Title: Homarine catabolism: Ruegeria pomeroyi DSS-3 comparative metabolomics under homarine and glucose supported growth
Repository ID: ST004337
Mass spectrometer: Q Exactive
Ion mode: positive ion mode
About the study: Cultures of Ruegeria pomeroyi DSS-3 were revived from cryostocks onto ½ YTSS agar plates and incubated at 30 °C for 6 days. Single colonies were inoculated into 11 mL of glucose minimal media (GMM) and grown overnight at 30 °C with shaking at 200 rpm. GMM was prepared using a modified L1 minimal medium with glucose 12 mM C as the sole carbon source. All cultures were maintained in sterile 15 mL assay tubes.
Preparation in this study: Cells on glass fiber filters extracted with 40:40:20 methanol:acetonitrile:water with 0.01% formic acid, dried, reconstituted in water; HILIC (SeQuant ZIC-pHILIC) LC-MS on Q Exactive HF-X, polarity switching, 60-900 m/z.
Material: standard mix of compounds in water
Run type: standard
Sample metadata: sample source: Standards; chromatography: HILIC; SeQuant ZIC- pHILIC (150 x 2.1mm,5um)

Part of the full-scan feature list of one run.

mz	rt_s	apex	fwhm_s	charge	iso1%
298.0967	290	4.2e4	41	-	-
288.1056	290	4.1e4	21	-	-
336.3261	291	5.5e4	56	-	-
226.1591	291	5.4e4	42	-	-
95.0245	292	2.1e5	450	-	-
173.0810	292	1.3e5	31	-	-
108.0812	292	7.7e4	187	-	-
144.0656	292	6.3e4	33	-	-
196.1334	292	4.4e4	18	-	-
256.2637	292	4.3e4	41	-	-
141.0006	293	9.0e4	11	-	-
268.1042	293	7.0e4	25	-	-
198.1280	293	4.2e4	31	-	-
198.1853	293	4.2e4	43	-	-
235.0803	293	4.1e4	21	-	-
400.8872	293	3.2e4	12	-	-
109.0764	294	3.4e4	6	-	-
144.1020	295	1.0e5	25	-	-
70.0659	295	9.4e4	22	-	-
231.2378	295	6.7e4	21	-	-
136.4749	295	6.4e4	5	-	-
233.0764	295	6.1e4	31	-	-
112.0621	295	5.4e4	14	-	-
217.1070	295	4.8e4	32	-	-
123.9338	295	3.4e4	12	-	-
329.2798	296	4.1e4	28	-	-
99.0922	296	3.5e4	7	-	-
128.9538	298	1.0e5	27	-	-
62.9825	298	7.3e4	27	-	-
288.2898	298	4.1e4	33	-	-
93.0453	298	4.1e4	33	-	-
115.0506	298	3.5e4	4	-	-
198.1490	299	6.3e4	23	-	-
96.0813	299	3.9e4	30	-	-
67.0299	299	3.5e4	7	-	-
136.4749	300	7.7e4	5	-	-
226.1590	300	6.4e4	6	-	-
152.0474	300	6.0e4	43	-	-
226.1800	300	5.2e4	7	-	-
226.8125	300	5.1e4	22	-	-
